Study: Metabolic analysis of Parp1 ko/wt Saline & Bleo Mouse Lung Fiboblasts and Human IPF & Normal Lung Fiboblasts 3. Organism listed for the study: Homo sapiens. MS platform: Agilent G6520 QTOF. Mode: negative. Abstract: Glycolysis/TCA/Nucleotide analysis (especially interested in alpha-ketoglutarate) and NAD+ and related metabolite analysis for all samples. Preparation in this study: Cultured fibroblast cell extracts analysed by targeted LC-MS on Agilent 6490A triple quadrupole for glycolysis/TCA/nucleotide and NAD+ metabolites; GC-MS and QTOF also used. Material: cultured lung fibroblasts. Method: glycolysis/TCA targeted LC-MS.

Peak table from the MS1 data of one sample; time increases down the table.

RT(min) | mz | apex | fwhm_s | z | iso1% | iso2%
20.63 | 250.978 | 8.8e2 | 5 | - | - | -
20.70 | 281.247 | 7.7e2 | 15 | - | - | -
20.71 | 134.934 | 8.7e2 | 11 | - | - | -
20.73 | 192.956 | 2.2e3 | 86 | - | - | -
20.73 | 284.846 | 9.7e2 | 19 | - | - | -
20.76 | 984.010 | 1.4e3 | 17 | - | - | -
20.76 | 982.313 | 9.1e2 | 9 | - | - | -
20.76 | 150.944 | 8.0e2 | 43 | - | - | -
20.78 | 157.122 | 1.8e3 | 234 | - | - | -
20.78 | 108.901 | 1.5e3 | 119 | - | - | -
20.80 | 463.976 | 8.4e2 | 17 | - | - | -
20.81 | 210.920 | 3.3e3 | 124 | - | - | -
20.81 | 426.020 | 1.6e3 | 16 | - | - | -
20.83 | 248.972 | 1.7e3 | 116 | - | - | -
20.84 | 270.880 | 1.7e3 | 12 | - | - | -
20.84 | 330.905 | 8.9e2 | 8 | - | - | -
20.84 | 171.103 | 8.1e2 | 14 | - | - | -
20.93 | 194.943 | 9.8e2 | 30 | - | - | -
20.93 | 344.805 | 8.4e2 | 24 | - | - | -
20.93 | 978.979 | 7.6e2 | 31 | - | - | -
20.94 | 288.908 | 1.7e3 | 141 | - | - | -
20.94 | 258.919 | 1.1e3 | 14 | - | - | -
20.98 | 327.014 | 9.6e2 | 56 | - | - | -
20.98 | 470.255 | 8.8e2 | 104 | - | - | -
20.99 | 234.920 | 1.4e3 | 81 | - | - | -
21.01 | 229.010 | 9.0e2 | 47 | - | - | -
21.01 | 281.246 | 8.6e2 | 7 | - | - | -
21.01 | 250.978 | 7.6e2 | 25 | - | - | -
21.03 | 325.016 | 1.8e3 | 20 | - | - | -
21.03 | 270.879 | 1.5e3 | 94 | - | - | -
21.03 | 208.069 | 9.4e2 | 21 | - | - | -
21.04 | 364.889 | 8.1e2 | 58 | - | - | -
21.06 | 780.026 | 1.6e3 | 472 | - | - | -
21.06 | 984.011 | 1.2e3 | 21 | - | - | -
21.06 | 487.285 | 1.2e3 | 50 | - | - | -
21.06 | 856.980 | 1.2e3 | 66 | - | - | -
21.06 | 581.957 | 7.9e2 | 181 | - | - | -
21.08 | 330.901 | 1.1e3 | 10 | - | - | -
21.08 | 227.198 | 8.7e2 | 18 | - | - | -
21.09 | 306.854 | 1.0e3 | 25 | - | - | -
21.11 | 248.882 | 1.5e3 | 48 | - | - | -
21.11 | 310.899 | 9.1e2 | 35 | - | - | -
21.11 | 171.134 | 7.7e2 | 16 | - | - | -
21.13 | 554.058 | 1.5e3 | 13 | - | - | -
21.14 | 286.910 | 3.4e3 | 184 | - | - | -
21.14 | 284.844 | 1.1e3 | 21 | - | - | -
21.14 | 194.905 | 1.1e3 | 15 | - | - | -
21.16 | 230.913 | 1.1e3 | 84 | - | - | -
21.18 | 233.923 | 1.3e3 | 124 | - | - | -
21.18 | 983.996 | 1.3e3 | 24 | - | - | -
21.18 | 487.289 | 9.3e2 | 9 | - | - | -
21.19 | 535.083 | 2.6e3 | 13 | 2 | 43 | -
21.19 | 248.044 | 1.2e3 | 20 | - | - | -
21.19 | 206.868 | 8.8e2 | 16 | - | - | -
21.21 | 339.027 | 1.1e3 | 30 | - | - | -
21.23 | 170.906 | 1.1e3 | 34 | - | - | -
21.24 | 270.877 | 1.4e3 | 6 | - | - | -
21.26 | 959.978 | 1.8e3 | 62 | - | - | -
21.28 | 261.054 | 1.5e3 | 14 | - | - | -
21.28 | 299.005 | 7.6e2 | 29 | - | - | -
21.29 | 292.891 | 1.4e3 | 73 | - | - | -
21.33 | 285.098 | 1.4e3 | 55 | - | - | -
21.33 | 233.925 | 1.2e3 | 17 | - | - | -
21.33 | 258.921 | 9.3e2 | 31 | - | - | -
21.34 | 325.017 | 1.7e3 | 40 | - | - | -
21.34 | 345.087 | 8.4e2 | 66 | - | - | -
21.36 | 306.850 | 1.2e3 | 16 | - | - | -
21.36 | 274.048 | 9.3e2 | 8 | - | - | -
21.36 | 308.849 | 8.3e2 | 7 | - | - | -
21.38 | 193.052 | 1.2e3 | 100 | - | - | -
21.43 | 958.240 | 8.1e2 | 10 | - | - | -
21.44 | 248.041 | 1.2e3 | 9 | - | - | -
21.46 | 270.930 | 1.7e3 | 10 | - | - | -
21.46 | 241.218 | 9.8e2 | 20 | - | - | -
21.47 | 284.846 | 1.0e3 | 43 | - | - | -
21.47 | 209.933 | 8.6e2 | 36 | - | - | -
21.51 | 344.809 | 7.8e2 | 23 | - | - | -
21.52 | 292.892 | 1.2e3 | 19 | - | - | -
21.52 | 330.904 | 9.9e2 | 36 | - | - | -
21.54 | 272.877 | 8.1e2 | 14 | - | - | -
21.56 | 248.043 | 1.2e3 | 51 | - | - | -
21.56 | 978.971 | 7.7e2 | 17 | - | - | -
21.57 | 984.003 | 1.2e3 | 18 | - | - | -
21.57 | 284.267 | 1.0e3 | 133 | - | - | -
21.57 | 171.136 | 9.6e2 | 43 | - | - | -
21.61 | 308.853 | 8.1e2 | 21 | - | - | -
21.62 | 256.234 | 1.1e3 | 9 | - | - | -
21.62 | 194.904 | 9.0e2 | 19 | - | - | -
21.64 | 543.942 | 9.3e2 | 14 | - | - | -
21.66 | 285.099 | 1.4e3 | 49 | - | - | -
21.67 | 505.987 | 1.6e3 | 17 | - | - | -
21.67 | 256.236 | 1.4e3 | 9 | - | - | -
21.67 | 274.051 | 1.4e3 | 69 | - | - | -
21.69 | 192.022 | 8.2e2 | 17 | - | - | -
21.71 | 248.885 | 1.3e3 | 16 | - | - | -
21.71 | 250.981 | 9.0e2 | 8 | - | - | -
21.71 | 121.028 | 7.6e2 | 7 | - | - | -
21.76 | 939.997 | 1.3e3 | 4 | - | - | -
21.76 | 989.017 | 1.2e3 | 8 | - | - | -
21.76 | 176.982 | 1.1e3 | 13 | - | - | -
21.76 | 281.246 | 8.1e2 | 8 | - | - | -
21.79 | 234.922 | 9.4e2 | 10 | - | - | -
21.79 | 170.907 | 9.4e2 | 46 | - | - | -
21.81 | 176.044 | 1.4e3 | 130 | - | - | -
21.84 | 339.019 | 8.9e2 | 6 | - | - | -
21.86 | 270.932 | 1.7e3 | 90 | - | - | -
21.86 | 983.993 | 1.2e3 | 10 | - | - | -
21.87 | 284.843 | 8.6e2 | 49 | - | - | -
21.87 | 274.053 | 7.9e2 | 11 | - | - | -
21.87 | 150.943 | 7.6e2 | 12 | - | - | -
21.91 | 978.973 | 9.7e2 | 15 | - | - | -
21.92 | 176.983 | 7.9e2 | 19 | - | - | -
21.94 | 168.912 | 1.3e3 | 45 | - | - | -
21.96 | 208.069 | 1.2e3 | 42 | - | - | -
21.96 | 691.970 | 1.0e3 | 13 | - | - | -
21.97 | 292.890 | 9.7e2 | 25 | - | - | -
21.99 | 119.135 | 1.1e3 | 9 | - | - | -
22.01 | 132.937 | 2.1e3 | 106 | - | - | -
22.02 | 193.052 | 1.0e3 | 43 | - | - | -
22.02 | 330.902 | 1.0e3 | 25 | - | - | -
22.02 | 487.281 | 8.0e2 | 17 | - | - | -
22.05 | 330.906 | 1.1e3 | 44 | - | - | -
22.09 | 1007.999 | 8.5e2 | 54 | - | - | -
22.09 | 308.852 | 7.6e2 | 10 | - | - | -
22.10 | 255.821 | 1.0e3 | 40 | - | - | -
22.10 | 152.938 | 8.3e2 | 19 | - | - | -
22.12 | 984.005 | 1.4e3 | 29 | - | - | -
22.14 | 250.977 | 7.5e2 | 31 | - | - | -
22.15 | 192.902 | 1.4e3 | 48 | - | - | -
22.15 | 248.883 | 1.4e3 | 16 | - | - | -
22.15 | 310.899 | 8.4e2 | 18 | - | - | -
22.17 | 194.942 | 8.6e2 | 9 | - | - | -
22.19 | 143.107 | 8.3e2 | 37 | - | - | -
22.20 | 263.053 | 7.9e2 | 6 | - | - | -
22.22 | 310.899 | 8.5e2 | 22 | - | - | -
22.24 | 197.807 | 8.1e2 | 21 | - | - | -
22.25 | 116.967 | 1.1e3 | 18 | - | - | -
22.27 | 248.884 | 1.0e3 | 12 | - | - | -
22.29 | 487.289 | 8.4e2 | 12 | - | - | -
22.29 | 152.940 | 7.6e2 | 8 | - | - | -
22.34 | 156.944 | 1.1e3 | 137 | - | - | -
22.34 | 194.903 | 1.1e3 | 18 | - | - | -
22.34 | 234.921 | 1.1e3 | 49 | - | - | -
22.35 | 115.076 | 8.8e2 | 25 | - | - | -
22.37 | 983.997 | 1.2e3 | 17 | - | - | -
22.37 | 194.941 | 8.4e2 | 12 | - | - | -
22.39 | 292.892 | 1.2e3 | 22 | - | - | -
22.39 | 325.015 | 1.1e3 | 23 | - | - | -
22.40 | 136.891 | 1.3e3 | 99 | - | - | -
22.40 | 274.049 | 7.8e2 | 6 | - | - | -
22.44 | 285.099 | 1.1e3 | 9 | - | - | -
22.44 | 114.925 | 9.7e2 | 49 | - | - | -
22.47 | 248.042 | 8.3e2 | 21 | - | - | -
22.47 | 241.219 | 7.6e2 | 8 | - | - | -
22.49 | 391.030 | 1.2e3 | 12 | - | - | -
22.50 | 108.901 | 8.4e2 | 41 | - | - | -
22.52 | 285.043 | 8.3e2 | 13 | - | - | -
22.55 | 176.981 | 8.0e2 | 23 | - | - | -
22.57 | 208.070 | 8.6e2 | 25 | - | - | -
22.60 | 156.944 | 1.2e3 | 14 | - | - | -
22.63 | 285.101 | 1.2e3 | 8 | - | - | -
22.63 | 292.887 | 1.1e3 | 5 | - | - | -
22.67 | 209.934 | 9.9e2 | 22 | - | - | -
22.68 | 233.922 | 1.3e3 | 47 | - | - | -
22.68 | 248.971 | 1.0e3 | 14 | - | - | -
22.73 | 248.883 | 1.2e3 | 35 | - | - | -
22.75 | 111.008 | 7.7e2 | 12 | - | - | -
22.78 | 116.968 | 1.0e3 | 21 | - | - | -
22.80 | 208.070 | 8.3e2 | 12 | - | - | -
22.82 | 152.937 | 9.6e2 | 23 | - | - | -
22.83 | 984.008 | 1.2e3 | 27 | - | - | -
22.83 | 996.285 | 9.5e2 | 12 | - | - | -
22.83 | 1010.020 | 8.4e2 | 68 | - | - | -
22.87 | 194.938 | 8.7e2 | 7 | - | - | -
22.88 | 255.822 | 8.3e2 | 11 | - | - | -
22.90 | 1080.004 | 7.6e2 | 32 | - | - | -
22.93 | 214.915 | 8.0e2 | 20 | - | - | -
22.95 | 248.970 | 1.3e3 | 13 | - | - | -
22.95 | 330.909 | 9.4e2 | 18 | - | - | -
22.95 | 255.819 | 9.4e2 | 8 | - | - | -
22.97 | 136.889 | 1.1e3 | 26 | - | - | -
22.97 | 325.017 | 1.1e3 | 22 | - | - | -
22.97 | 330.905 | 1.0e3 | 11 | - | - | -
22.98 | 156.944 | 1.1e3 | 14 | - | - | -
22.98 | 274.051 | 9.5e2 | 109 | - | - | -
22.98 | 257.819 | 7.9e2 | 55 | - | - | -
22.98 | 230.914 | 7.9e2 | 23 | - | - | -
23.00 | 249.038 | 2.2e3 | 6 | - | - | -
23.00 | 270.934 | 1.1e3 | 15 | - | - | -
23.02 | 192.902 | 1.3e3 | 71 | - | - | -
23.02 | 982.309 | 9.9e2 | 7 | - | - | -
23.03 | 306.075 | 1.3e3 | 66 | - | - | -
23.03 | 176.981 | 7.7e2 | 20 | - | - | -
23.07 | 305.025 | 9.1e2 | 8 | - | - | -
23.07 | 209.934 | 8.8e2 | 54 | - | - | -
23.08 | 258.920 | 1.4e3 | 47 | - | - | -
23.12 | 194.905 | 1.1e3 | 29 | - | - | -
23.12 | 116.966 | 1.0e3 | 9 | - | - | -
23.12 | 709.941 | 7.7e2 | 34 | - | - | -
23.13 | 248.885 | 1.0e3 | 70 | - | - | -
23.13 | 114.924 | 7.8e2 | 15 | - | - | -
23.15 | 306.852 | 9.8e2 | 9 | - | - | -
23.18 | 856.979 | 1.1e3 | 70 | - | - | -
23.18 | 263.051 | 7.6e2 | 13 | - | - | -
23.23 | 156.945 | 1.5e3 | 30 | - | - | -
23.23 | 330.907 | 1.2e3 | 32 | - | - | -
23.23 | 173.077 | 7.9e2 | 25 | - | - | -
23.25 | 248.041 | 8.2e2 | 21 | - | - | -
23.28 | 193.052 | 1.3e3 | 65 | - | - | -
23.28 | 325.022 | 9.0e2 | 8 | - | - | -
23.28 | 306.857 | 8.4e2 | 13 | - | - | -
23.30 | 258.920 | 1.5e3 | 24 | - | - | -
23.30 | 194.905 | 1.1e3 | 22 | - | - | -
23.30 | 192.021 | 8.2e2 | 8 | - | - | -
23.30 | 310.895 | 7.8e2 | 15 | - | - | -
23.31 | 157.122 | 1.7e3 | 62 | - | - | -
23.31 | 234.919 | 1.3e3 | 18 | - | - | -
23.31 | 339.023 | 8.2e2 | 8 | - | - | -
23.33 | 168.912 | 9.1e2 | 63 | - | - | -
23.36 | 312.905 | 7.7e2 | 47 | - | - | -
23.40 | 234.923 | 1.1e3 | 10 | - | - | -
23.40 | 248.974 | 1.1e3 | 10 | - | - | -
23.41 | 1080.011 | 8.2e2 | 58 | - | - | -
23.43 | 1062.017 | 3.1e3 | 407 | 1 | 29 | -
23.43 | 959.986 | 2.6e3 | 15 | - | - | -
23.43 | 968.001 | 2.5e3 | 11 | - | - | -
23.43 | 223.019 | 2.2e3 | 7 | - | - | -
23.43 | 281.247 | 2.0e3 | 7 | - | - | -
23.43 | 116.970 | 1.9e3 | 9 | - | - | -
23.43 | 978.976 | 1.7e3 | 7 | - | - | -
23.43 | 1148.203 | 1.5e3 | 7 | - | - | -
23.43 | 1005.970 | 1.4e3 | 27 | 1 | 39 | -
23.43 | 1007.990 | 1.3e3 | 8 | 1 | 38 | -
23.43 | 1010.019 | 1.3e3 | 21 | 1 | 38 | -
23.43 | 270.933 | 1.2e3 | 70 | - | - | -
23.43 | 989.013 | 1.1e3 | 10 | - | - | -
23.43 | 1162.226 | 1.1e3 | 8 | - | - | -
23.43 | 785.973 | 1.1e3 | 7 | - | - | -
23.43 | 1190.246 | 1.1e3 | 5 | - | - | -
23.43 | 591.982 | 9.4e2 | 6 | - | - | -
23.43 | 1163.201 | 9.3e2 | 5 | - | - | -
23.43 | 279.232 | 8.6e2 | 7 | - | - | -
23.43 | 910.000 | 8.5e2 | 8 | - | - | -
23.43 | 889.014 | 7.9e2 | 6 | - | - | -
23.43 | 883.001 | 7.7e2 | 4 | 1 | 71 | -
23.45 | 581.956 | 3.4e3 | 6 | - | - | -
23.45 | 706.993 | 2.9e3 | 15 | 1 | 21 | -
23.45 | 256.236 | 2.7e3 | 7 | - | - | -
23.45 | 605.997 | 2.7e3 | 10 | - | - | -
23.45 | 345.014 | 2.3e3 | 6 | - | - | -
23.45 | 242.177 | 2.1e3 | 6 | - | - | -
23.45 | 253.217 | 2.1e3 | 7 | - | - | -
23.45 | 305.020 | 2.1e3 | 6 | - | - | -
23.45 | 1046.004 | 2.0e3 | 7 | - | - | -
23.45 | 387.023 | 1.8e3 | 6 | - | - | -
23.45 | 1174.219 | 1.8e3 | 7 | 1 | 36 | -
23.45 | 113.022 | 1.7e3 | 7 | - | - | -
23.45 | 603.955 | 1.6e3 | 8 | - | - | -
23.45 | 227.199 | 1.6e3 | 9 | - | - | -
23.45 | 241.217 | 1.5e3 | 6 | - | - | -
23.45 | 796.022 | 1.5e3 | 8 | - | - | -
23.45 | 385.004 | 1.4e3 | 4 | - | - | -
23.45 | 303.004 | 1.3e3 | 6 | - | - | -
23.45 | 427.015 | 1.3e3 | 6 | - | - | -
23.45 | 940.006 | 1.2e3 | 7 | - | - | -
23.45 | 357.930 | 1.2e3 | 6 | - | - | -
23.45 | 469.942 | 1.1e3 | 5 | - | - | -
23.45 | 269.247 | 1.1e3 | 9 | - | - | -
23.45 | 195.026 | 1.1e3 | 4 | - | - | -
23.45 | 1186.150 | 1.1e3 | 8 | - | - | -
23.45 | 181.008 | 1.1e3 | 6 | - | - | -
23.45 | 337.234 | 9.4e2 | 7 | - | - | -
23.45 | 856.979 | 9.4e2 | 115 | - | - | -
23.45 | 303.230 | 8.7e2 | 4 | - | - | -
23.45 | 785.982 | 8.5e2 | 7 | - | - | -
23.45 | 469.019 | 8.0e2 | 8 | - | - | -
23.46 | 171.138 | 1.4e3 | 7 | - | - | -
23.46 | 325.017 | 1.2e3 | 13 | - | - | -
23.46 | 1007.999 | 1.1e3 | 40 | 1 | 44 | -
23.46 | 248.044 | 8.6e2 | 8 | - | - | -
23.48 | 248.977 | 1.2e3 | 10 | - | - | -
23.48 | 156.989 | 1.0e3 | 49 | - | - | -
23.48 | 152.938 | 7.7e2 | 17 | - | - | -
23.51 | 270.879 | 1.3e3 | 78 | - | - | -
23.56 | 325.020 | 8.8e2 | 7 | - | - | -
23.60 | 248.040 | 8.4e2 | 8 | - | - | -
23.61 | 214.915 | 8.0e2 | 23 | - | - | -
23.63 | 156.943 | 1.3e3 | 13 | - | - | -
23.63 | 330.912 | 1.1e3 | 23 | - | - | -
23.63 | 310.899 | 9.5e2 | 40 | - | - | -
23.65 | 234.920 | 1.5e3 | 40 | - | - | -
23.66 | 248.972 | 1.3e3 | 27 | - | - | -
23.66 | 128.035 | 1.2e3 | 34 | - | - | -
23.68 | 248.043 | 9.6e2 | 18 | - | - | -
23.70 | 192.956 | 1.5e3 | 45 | - | - | -
23.70 | 827.985 | 1.1e3 | 83 | - | - | -
23.76 | 306.855 | 8.9e2 | 89 | - | - | -
23.76 | 230.914 | 7.7e2 | 43 | - | - | -
23.78 | 193.054 | 1.2e3 | 46 | - | - | -
23.78 | 171.102 | 1.1e3 | 27 | - | - | -
23.81 | 194.906 | 9.4e2 | 7 | - | - | -
23.88 | 325.017 | 1.0e3 | 109 | - | - | -
23.89 | 157.123 | 1.2e3 | 51 | - | - | -
23.89 | 270.881 | 1.1e3 | 18 | - | - | -
23.94 | 186.973 | 1.2e3 | 18 | - | - | -
23.96 | 119.136 | 1.2e3 | 17 | - | - | -
23.99 | 310.900 | 9.5e2 | 54 | - | - | -
23.99 | 982.294 | 9.2e2 | 21 | - | - | -
24.01 | 285.099 | 1.5e3 | 97 | - | - | -
24.01 | 156.943 | 1.3e3 | 12 | - | - | -
24.03 | 984.001 | 1.3e3 | 27 | - | - | -
24.03 | 194.904 | 1.3e3 | 33 | - | - | -
24.03 | 241.214 | 8.2e2 | 7 | - | - | -
24.06 | 177.039 | 8.6e2 | 24 | - | - | -
24.08 | 258.920 | 1.6e3 | 66 | - | - | -
24.09 | 152.939 | 7.8e2 | 50 | - | - | -
24.11 | 115.075 | 8.1e2 | 81 | - | - | -
24.14 | 136.891 | 1.3e3 | 112 | - | - | -
24.14 | 248.044 | 1.1e3 | 55 | - | - | -
24.14 | 306.074 | 1.1e3 | 8 | - | - | -
24.14 | 339.025 | 8.7e2 | 14 | - | - | -
24.16 | 274.048 | 7.9e2 | 10 | - | - | -
24.23 | 116.966 | 7.8e2 | 8 | - | - | -
24.26 | 256.235 | 1.4e3 | 47 | - | - | -
24.28 | 306.075 | 9.8e2 | 17 | - | - | -
24.29 | 192.956 | 1.2e3 | 47 | - | - | -
24.29 | 263.051 | 8.2e2 | 21 | - | - | -
24.31 | 292.893 | 1.5e3 | 27 | - | - | -
24.31 | 345.091 | 7.7e2 | 6 | - | - | -
24.33 | 292.889 | 1.6e3 | 12 | - | - | -
24.34 | 270.881 | 9.0e2 | 14 | - | - | -
24.36 | 194.938 | 8.8e2 | 8 | - | - | -
24.36 | 171.104 | 8.1e2 | 11 | - | - | -
24.36 | 339.028 | 7.9e2 | 33 | - | - | -
24.42 | 330.911 | 1.6e3 | 28 | - | - | -
24.46 | 1005.975 | 7.6e2 | 6 | - | - | -
24.47 | 128.034 | 1.3e3 | 86 | - | - | -
24.47 | 310.903 | 1.1e3 | 35 | - | - | -
24.47 | 168.912 | 7.6e2 | 58 | - | - | -
24.51 | 208.071 | 1.1e3 | 49 | - | - | -
24.51 | 755.990 | 9.1e2 | 8 | - | - | -
24.52 | 194.908 | 1.5e3 | 15 | - | - | -
24.52 | 312.906 | 7.8e2 | 13 | - | - | -
24.54 | 248.973 | 8.9e2 | 9 | - | - | -
24.54 | 263.050 | 8.0e2 | 6 | - | - | -
24.56 | 192.903 | 7.8e2 | 32 | - | - | -
24.57 | 274.051 | 8.8e2 | 33 | - | - | -
24.59 | 246.891 | 1.1e3 | 19 | - | - | -
24.61 | 270.883 | 9.2e2 | 17 | - | - | -
24.66 | 248.970 | 1.1e3 | 33 | - | - | -
24.71 | 234.920 | 1.3e3 | 50 | - | - | -
24.71 | 306.075 | 1.1e3 | 33 | - | - | -
24.71 | 171.102 | 1.0e3 | 15 | - | - | -
24.71 | 270.877 | 8.0e2 | 15 | - | - | -
24.72 | 248.885 | 9.1e2 | 63 | - | - | -
24.74 | 119.136 | 1.2e3 | 5 | - | - | -
24.74 | 827.981 | 8.3e2 | 18 | - | - | -
24.76 | 261.054 | 1.8e3 | 8 | - | - | -
24.76 | 132.934 | 9.5e2 | 9 | - | - | -
24.77 | 306.853 | 8.4e2 | 15 | - | - | -
24.81 | 258.921 | 1.6e3 | 18 | - | - | -
24.81 | 208.071 | 1.0e3 | 8 | - | - | -
24.81 | 241.216 | 7.8e2 | 42 | - | - | -
24.81 | 958.237 | 7.6e2 | 5 | - | - | -
24.82 | 1010.021 | 8.6e2 | 52 | - | - | -
24.82 | 364.887 | 8.1e2 | 18 | - | - | -
24.84 | 176.043 | 1.7e3 | 29 | - | - | -
24.89 | 156.945 | 1.6e3 | 170 | - | - | -
24.92 | 330.910 | 1.2e3 | 21 | - | - | -
24.92 | 270.934 | 1.1e3 | 8 | - | - | -
24.96 | 336.897 | 9.5e2 | 106 | - | - | -
24.97 | 984.001 | 1.3e3 | 76 | - | - | -
24.97 | 176.984 | 7.7e2 | 23 | - | - | -
24.99 | 258.918 | 1.5e3 | 6 | - | - | -
24.99 | 310.900 | 1.2e3 | 102 | - | - | -
25.00 | 288.908 | 1.7e3 | 165 | - | - | -
25.04 | 270.930 | 9.0e2 | 6 | - | - | -
25.05 | 233.923 | 1.5e3 | 131 | - | - | -
25.07 | 192.956 | 9.9e2 | 37 | - | - | -
25.09 | 116.969 | 1.1e3 | 49 | - | - | -
25.10 | 246.889 | 1.3e3 | 49 | - | - | -
25.12 | 286.910 | 3.1e3 | 280 | - | - | -
25.14 | 270.934 | 8.8e2 | 9 | - | - | -
25.15 | 128.032 | 1.0e3 | 9 | - | - | -
25.19 | 306.071 | 7.7e2 | 9 | - | - | -
25.20 | 194.906 | 1.3e3 | 19 | - | - | -
25.20 | 310.901 | 9.9e2 | 11 | - | - | -
25.22 | 176.046 | 1.5e3 | 20 | - | - | -
25.22 | 330.914 | 1.1e3 | 6 | - | - | -
25.22 | 152.939 | 8.7e2 | 35 | - | - | -
25.27 | 208.069 | 8.5e2 | 27 | - | - | -
25.29 | 274.053 | 9.7e2 | 13 | - | - | -
25.29 | 312.906 | 9.0e2 | 29 | - | - | -
25.32 | 248.041 | 8.5e2 | 20 | - | - | -
25.34 | 330.908 | 8.4e2 | 8 | - | - | -
25.34 | 312.903 | 7.6e2 | 17 | - | - | -
25.39 | 292.892 | 1.5e3 | 9 | - | - | -
25.40 | 116.967 | 1.1e3 | 22 | - | - | -
25.40 | 255.824 | 7.6e2 | 5 | - | - | -
25.42 | 270.932 | 8.3e2 | 16 | - | - | -
